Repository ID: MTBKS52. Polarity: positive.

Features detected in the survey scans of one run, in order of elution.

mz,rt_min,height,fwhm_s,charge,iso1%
581.538,15.79,4.6e1,9,-,-
534.466,15.79,4.5e1,7,-,-
508.454,15.79,4.3e1,14,-,-
609.572,15.79,3.7e1,6,-,-
783.501,15.79,3.4e1,13,-,-
623.589,15.79,3.1e1,15,-,-
612.605,15.79,2.5e1,6,-,-
573.470,15.79,2.5e1,3,-,-
141.000,15.80,4.5e1,5,-,-
243.879,15.80,4.4e1,7,-,-
600.521,15.80,4.3e1,3,-,-
631.554,15.80,3.3e1,10,-,-
575.496,15.80,3.3e1,6,-,-
656.539,15.80,3.1e1,4,-,-
555.542,15.80,2.8e1,3,-,-
715.157,15.80,2.4e1,4,-,-
620.559,15.80,7.8e1,3,-,-
630.545,15.80,5.0e1,9,-,-
113.018,15.80,4.6e1,10,-,-
581.545,15.80,4.6e1,5,-,-
688.621,15.80,3.5e1,9,-,-
597.576,15.80,2.7e1,6,-,-
506.428,15.80,2.6e1,3,-,-
698.588,15.80,2.6e1,3,-,-
407.323,15.80,1.6e1,5,-,-
493.419,15.80,1.3e1,4,-,-
632.560,15.81,6.7e1,13,-,-
674.606,15.81,4.9e1,8,-,-
607.549,15.81,4.1e1,12,-,-
586.493,15.81,3.6e1,15,-,-
718.648,15.81,2.7e1,4,-,-
765.395,15.81,2.5e1,5,-,-
1167.552,15.81,2.3e1,8,-,-
641.539,15.81,1.9e1,4,-,-
102.092,15.81,1.4e1,4,-,-
185.113,15.81,1.3e1,3,-,-
650.597,15.82,6.0e1,9,-,-
689.616,15.82,2.2e1,4,-,-
273.157,15.82,2.1e1,8,-,-
102.129,15.82,1.5e1,11,-,-
616.525,15.83,6.4e1,4,-,-
638.599,15.83,5.3e1,4,-,-
652.609,15.83,4.4e1,6,-,-
146.980,15.83,2.9e1,5,-,-
482.434,15.83,2.4e1,3,-,-
716.654,15.83,2.3e1,7,-,-
383.261,15.83,1.8e1,3,-,-
441.290,15.84,7.1e1,4,-,-
634.576,15.84,6.9e1,9,-,-
646.580,15.84,5.6e1,17,-,-
662.608,15.84,5.5e1,14,-,-
574.494,15.84,5.0e1,10,-,-
649.598,15.84,4.2e1,13,-,-
520.446,15.84,3.7e1,5,-,-
642.547,15.84,3.1e1,3,-,-
561.481,15.84,2.9e1,15,-,-
618.552,15.85,7.9e1,24,-,-
620.568,15.85,7.3e1,3,-,-
182.961,15.85,4.4e1,5,-,-
692.652,15.85,3.6e1,2,-,-
609.572,15.85,3.5e1,3,-,-
702.651,15.85,2.6e1,4,-,-
657.560,15.85,2.5e1,5,-,-
245.874,15.85,2.1e1,5,-,-
598.604,15.85,1.8e1,4,-,-
582.555,15.86,6.7e1,17,-,-
141.983,15.86,5.3e1,7,-,-
560.480,15.86,4.7e1,20,-,-
577.512,15.86,3.8e1,9,-,-
546.463,15.86,3.6e1,9,-,-
569.539,15.86,3.6e1,9,-,-
656.565,15.86,3.5e1,8,-,-
558.463,15.86,3.5e1,3,-,-
484.453,15.86,2.8e1,3,-,-
559.462,15.86,2.6e1,5,-,-
639.618,15.86,2.4e1,6,-,-
427.272,15.86,2.2e1,7,-,-
659.587,15.86,2.1e1,5,-,-
703.363,15.86,2.0e1,3,-,-
650.611,15.86,5.7e1,26,-,-
577.499,15.86,4.3e1,6,-,-
672.594,15.86,3.8e1,9,-,-
670.591,15.86,2.6e1,5,-,-
436.331,15.86,2.2e1,5,-,-
570.445,15.86,1.3e1,3,-,-
664.625,15.87,5.4e1,8,-,-
782.497,15.87,4.9e1,6,-,-
621.563,15.87,4.2e1,5,-,-
678.629,15.87,3.8e1,14,-,-
601.505,15.87,3.3e1,6,-,-
714.418,15.87,2.6e1,3,-,-
602.520,15.88,6.1e1,37,-,-
485.317,15.88,5.6e1,5,-,-
619.556,15.88,3.7e1,9,-,-
442.285,15.88,2.6e1,10,-,-
547.458,15.88,2.5e1,3,-,-
654.643,15.88,1.6e1,5,-,-
647.571,15.89,4.1e1,9,-,-
626.520,15.89,3.2e1,8,-,-
145.961,15.89,3.2e1,4,-,-
635.588,15.90,3.3e1,8,-,-
583.565,15.90,2.9e1,5,-,-
339.164,15.90,2.8e1,5,-,-
668.555,15.90,2.7e1,4,-,-
765.408,15.90,2.4e1,4,-,-
514.507,15.90,2.1e1,9,-,-
507.248,15.90,1.9e1,6,-,-
103.960,15.90,1.8e1,13,-,-
538.494,15.91,8.1e1,17,-,-
579.527,15.91,6.0e1,25,-,-
658.579,15.91,5.1e1,15,-,-
738.422,15.91,4.8e1,5,-,-
595.549,15.91,4.0e1,8,-,-
549.477,15.91,3.4e1,8,-,-
700.605,15.91,3.1e1,7,-,-
718.665,15.91,2.3e1,5,-,-
598.453,15.91,2.2e1,5,-,-
215.122,15.91,2.0e1,3,-,-
585.458,15.91,1.7e1,3,-,-
102.084,15.91,1.5e1,5,-,-
594.559,15.91,7.8e1,3,-,-
548.482,15.91,5.5e1,12,-,-
145.956,15.91,2.6e1,8,-,-
511.474,15.91,2.5e1,8,-,-
101.013,15.91,1.4e1,5,-,-
702.625,15.92,4.1e1,7,-,-
182.969,15.92,3.9e1,5,-,-
704.652,15.92,3.2e1,5,-,-
685.591,15.92,2.2e1,5,-,-
715.130,15.92,2.1e1,4,-,-
839.432,15.92,1.6e1,5,-,-
226.941,15.92,1.3e1,5,-,-
568.540,15.93,6.9e1,25,-,-
605.534,15.93,5.3e1,10,-,-
644.559,15.93,5.3e1,8,-,-
591.524,15.93,4.8e1,10,-,-
442.294,15.93,2.6e1,6,-,-
686.616,15.93,2.5e1,6,-,-
562.490,15.94,6.9e1,19,-,-
140.995,15.94,4.9e1,9,-,-
575.489,15.94,2.8e1,9,-,-
532.446,15.94,2.7e1,8,-,-
561.479,15.94,2.7e1,6,-,-
245.869,15.94,1.4e1,5,-,-
539.499,15.95,3.6e1,7,-,-
612.429,15.95,3.2e1,6,-,-
113.021,15.95,3.1e1,10,-,-
142.988,15.95,2.2e1,9,-,-
636.597,15.96,8.0e1,16,-,-
588.502,15.96,5.7e1,12,-,-
624.589,15.96,5.6e1,3,-,-
522.470,15.96,5.0e1,5,-,-
534.458,15.96,4.1e1,5,-,-
628.541,15.96,3.9e1,6,-,-
583.555,15.96,3.1e1,5,-,-
659.584,15.96,3.0e1,3,-,-
625.602,15.96,2.8e1,4,-,-
484.473,15.96,2.3e1,5,-,-
580.534,15.97,8.2e1,7,-,-
550.501,15.97,8.0e1,12,-,-
144.983,15.97,5.9e1,3,-,-
617.526,15.97,3.6e1,6,-,-
680.653,15.97,3.5e1,7,-,-
182.962,15.97,3.3e1,9,-,-
496.446,15.97,2.7e1,6,-,-
622.577,15.97,8.0e1,10,-,-
688.623,15.97,4.5e1,13,1,57
603.525,15.97,4.0e1,16,-,-
611.568,15.97,3.1e1,5,-,-
558.456,15.97,2.4e1,8,-,-
612.595,15.97,2.3e1,7,-,-
531.421,15.97,1.4e1,3,-,-
635.571,15.98,5.2e1,9,-,-
672.586,15.98,4.4e1,10,-,-
141.000,15.98,4.3e1,8,-,-
597.567,15.98,3.0e1,3,-,-
670.566,15.98,2.5e1,5,-,-
243.878,15.98,2.5e1,5,-,-
229.136,15.98,2.5e1,7,-,-
141.987,15.99,3.7e1,5,-,-
633.556,15.99,3.0e1,4,-,-
716.645,15.99,2.8e1,5,-,-
679.630,15.99,2.5e1,10,-,-
573.470,15.99,2.4e1,4,-,-
182.191,15.99,1.8e1,4,-,-
937.517,15.99,1.8e1,11,-,-
648.595,16.00,6.7e1,29,1,49
562.491,16.00,6.7e1,15,1,54
397.270,16.00,5.1e1,7,-,-
496.454,16.00,3.2e1,8,-,-
661.598,16.00,3.1e1,3,-,-
537.487,16.00,3.0e1,3,-,-
518.434,16.00,2.2e1,5,-,-
228.189,16.01,5.9e1,2,-,-
593.551,16.01,5.3e1,4,-,-
547.453,16.01,2.6e1,3,-,-
487.337,16.01,2.2e1,4,-,-
559.461,16.01,1.9e1,3,-,-
521.440,16.01,1.8e1,4,-,-
656.566,16.02,3.4e1,5,-,-
608.565,16.02,8.3e1,18,-,-
605.537,16.02,4.5e1,5,-,-
690.621,16.02,4.1e1,9,-,-
586.504,16.02,3.7e1,4,-,-
756.488,16.02,3.7e1,7,-,-
142.995,16.02,1.8e1,13,-,-
559.350,16.02,1.4e1,4,-,-
310.719,16.03,6.9e1,3,-,-
782.503,16.03,4.6e1,9,-,-
616.531,16.04,6.0e1,11,-,-
200.163,16.04,5.0e1,3,-,-
591.524,16.04,4.5e1,10,-,-
182.195,16.04,2.1e1,8,-,-
609.570,16.05,4.2e1,13,-,-
617.522,16.05,4.2e1,4,-,-
525.487,16.05,2.8e1,3,-,-
629.532,16.05,2.7e1,6,-,-
714.637,16.05,2.4e1,4,-,-
902.475,16.06,4.4e1,4,-,-
615.508,16.06,3.4e1,4,-,-
541.509,16.06,2.8e1,8,-,-
644.565,16.07,5.6e1,7,-,-
674.595,16.07,5.0e1,5,-,-
652.623,16.07,4.9e1,11,-,-
574.481,16.07,4.5e1,7,-,-
649.593,16.07,3.6e1,9,-,-
804.481,16.07,3.1e1,3,-,-
146.982,16.07,3.0e1,13,-,-
677.617,16.07,2.8e1,4,-,-
705.663,16.07,1.6e1,5,-,-
590.528,16.08,7.4e1,6,-,-
811.428,16.08,6.2e1,5,-,-
524.478,16.08,5.8e1,8,-,-
548.472,16.08,5.6e1,6,-,-
184.984,16.08,5.0e1,25,-,-
581.544,16.08,4.1e1,4,-,-
686.598,16.08,3.5e1,5,-,-
589.497,16.08,3.2e1,4,-,-
715.148,16.08,1.5e1,4,-,-
634.581,16.08,8.2e1,35,-,-
538.498,16.08,7.5e1,23,-,-
646.573,16.08,6.7e1,7,-,-
630.552,16.08,5.6e1,18,-,-
692.655,16.08,4.2e1,4,-,-
812.420,16.08,3.2e1,2,-,-
158.968,16.08,2.4e1,5,-,-
182.187,16.08,1.8e1,4,-,-
582.551,16.09,8.0e1,15,-,-
663.620,16.09,2.9e1,6,-,-
226.947,16.09,2.5e1,8,-,-
714.625,16.09,2.2e1,3,-,-
136.027,16.09,1.6e1,11,-,-
607.547,16.10,4.7e1,9,-,-
637.589,16.10,4.1e1,4,-,-
584.568,16.10,3.8e1,10,-,-
651.610,16.10,3.6e1,11,-,-
704.644,16.10,3.4e1,13,-,-
549.487,16.10,3.3e1,3,-,-
657.563,16.10,2.7e1,3,-,-
659.577,16.10,2.7e1,4,-,-
511.464,16.10,2.2e1,13,-,-
668.644,16.10,2.1e1,4,-,-
554.523,16.11,6.8e1,6,-,-
664.617,16.11,5.8e1,24,-,-
631.550,16.11,3.2e1,7,-,-
145.961,16.11,2.5e1,5,-,-
243.876,16.11,2.5e1,3,-,-
229.137,16.11,2.4e1,7,-,-
485.327,16.11,2.3e1,7,-,-
620.559,16.12,7.6e1,3,-,-
638.607,16.12,6.2e1,12,-,-
536.480,16.12,5.1e1,3,-,-
672.588,16.12,4.7e1,11,-,-
614.515,16.12,4.6e1,15,-,-
702.625,16.12,3.5e1,7,-,-
700.618,16.12,3.2e1,6,-,-
492.417,16.12,2.2e1,11,-,-
622.588,16.13,7.0e1,6,-,-
676.613,16.13,5.5e1,22,-,-
565.504,16.13,5.0e1,12,-,-
569.543,16.13,3.9e1,11,-,-
546.455,16.13,2.8e1,7,-,-
677.629,16.13,2.8e1,5,-,-
601.507,16.13,2.6e1,4,-,-
576.500,16.13,7.0e1,4,1,57
605.532,16.13,5.4e1,12,-,-
567.523,16.13,4.4e1,5,-,-
555.532,16.13,3.7e1,13,-,-
649.585,16.13,3.6e1,4,-,-
757.506,16.13,2.5e1,5,-,-
571.450,16.13,2.0e1,5,-,-
720.661,16.13,1.7e1,4,-,-
927.146,16.13,1.6e1,16,-,-
618.548,16.14,7.8e1,20,-,-
581.534,16.14,5.4e1,12,-,-
534.469,16.14,4.5e1,17,-,-
617.539,16.14,3.7e1,9,-,-
589.511,16.14,2.3e1,5,-,-
485.310,16.14,2.0e1,5,-,-
480.413,16.14,2.0e1,3,-,-
608.557,16.15,8.2e1,3,-,-
526.502,16.15,3.9e1,12,-,-
663.600,16.15,3.0e1,4,-,-
639.610,16.15,2.7e1,6,-,-
706.657,16.15,2.7e1,3,-,-
662.608,16.16,5.8e1,10,-,-
595.554,16.16,5.3e1,11,-,-
635.579,16.16,3.5e1,6,-,-
549.474,16.16,3.2e1,6,-,-
532.443,16.16,3.2e1,3,-,-
643.542,16.16,2.5e1,4,-,-
141.987,16.16,2.5e1,7,-,-
698.597,16.16,2.4e1,4,-,-
215.123,16.16,2.1e1,4,-,-
144.985,16.17,7.3e1,108,-,-
714.640,16.17,3.2e1,4,-,-
601.377,16.17,2.3e1,6,-,-
513.486,16.17,2.1e1,10,-,-
102.130,16.17,1.8e1,9,-,-
636.596,16.18,7.1e1,6,-,-
554.531,16.18,6.7e1,6,-,-
686.606,16.18,3.9e1,6,-,-
671.585,16.18,2.9e1,6,-,-
542.524,16.18,2.5e1,6,-,-
696.595,16.18,2.4e1,4,-,-
284.178,16.18,2.4e1,3,-,-
158.963,16.18,2.0e1,3,-,-
568.529,16.19,7.1e1,4,-,-
690.632,16.19,4.5e1,8,-,-
586.490,16.19,3.4e1,7,-,-
251.187,16.19,3.3e1,4,-,-
520.457,16.19,3.0e1,5,-,-
265.952,16.19,2.9e1,5,-,-
705.643,16.19,2.3e1,8,-,-
186.974,16.19,2.2e1,4,-,-
615.346,16.19,1.8e1,8,-,-
657.590,16.19,1.4e1,5,-,-
564.516,16.19,7.3e1,4,-,-
604.539,16.20,7.5e1,15,-,-
644.559,16.20,5.2e1,6,-,-
627.529,16.20,3.2e1,4,-,-
704.640,16.20,3.2e1,2,-,-
273.159,16.20,3.0e1,15,-,-
730.658,16.20,2.7e1,4,-,-
484.452,16.20,2.0e1,8,-,-
658.571,16.21,5.0e1,23,-,-
577.514,16.21,4.0e1,5,-,-
621.582,16.21,3.9e1,3,-,-
572.481,16.21,3.2e1,18,-,-
782.514,16.21,3.1e1,9,-,-
587.499,16.21,2.5e1,3,-,-
562.325,16.21,2.3e1,4,-,-
783.531,16.21,1.7e1,6,-,-
524.476,16.22,4.9e1,4,-,-
623.575,16.22,4.8e1,6,-,-
666.633,16.22,4.1e1,8,-,-
628.547,16.22,4.0e1,5,-,-
649.593,16.22,3.7e1,4,-,-
625.589,16.22,3.1e1,3,-,-
537.473,16.22,2.9e1,3,-,-
718.656,16.22,2.4e1,5,-,-
699.597,16.22,2.0e1,4,-,-
717.639,16.22,1.8e1,4,-,-
622.582,16.23,7.1e1,10,-,-
618.558,16.23,6.4e1,4,-,-
638.602,16.23,6.1e1,7,-,-
619.560,16.23,4.5e1,4,-,-
520.447,16.23,4.1e1,4,-,-
508.455,16.23,3.2e1,5,-,-
551.492,16.24,3.5e1,7,-,-
615.511,16.24,3.4e1,4,-,-
570.540,16.24,3.3e1,4,-,-
714.627,16.24,2.3e1,4,-,-
608.569,16.24,8.3e1,10,-,-
564.505,16.24,7.7e1,6,-,-
593.542,16.24,5.5e1,3,-,-
602.517,16.24,5.4e1,7,-,-
549.490,16.24,3.0e1,3,-,-
140.997,16.24,2.4e1,5,-,-
671.578,16.24,2.2e1,3,-,-
700.638,16.24,2.2e1,4,-,-
636.588,16.25,6.2e1,6,-,-
579.516,16.25,4.5e1,4,-,-
686.613,16.25,3.8e1,8,-,-
441.279,16.25,3.5e1,7,-,-
558.473,16.25,2.6e1,5,-,-
756.494,16.25,2.4e1,3,-,-
646.565,16.26,6.5e1,5,-,-
645.569,16.26,3.3e1,4,-,-
716.651,16.26,2.5e1,4,-,-
102.083,16.26,1.5e1,4,-,-
185.117,16.26,1.4e1,5,-,-
562.494,16.27,5.2e1,7,-,-
635.574,16.27,4.2e1,5,-,-
600.497,16.27,3.6e1,7,-,-
661.589,16.27,3.5e1,3,-,-
536.483,16.28,5.6e1,5,-,-
526.494,16.28,4.4e1,8,-,-
674.612,16.28,4.1e1,9,-,-
591.521,16.28,3.8e1,6,-,-
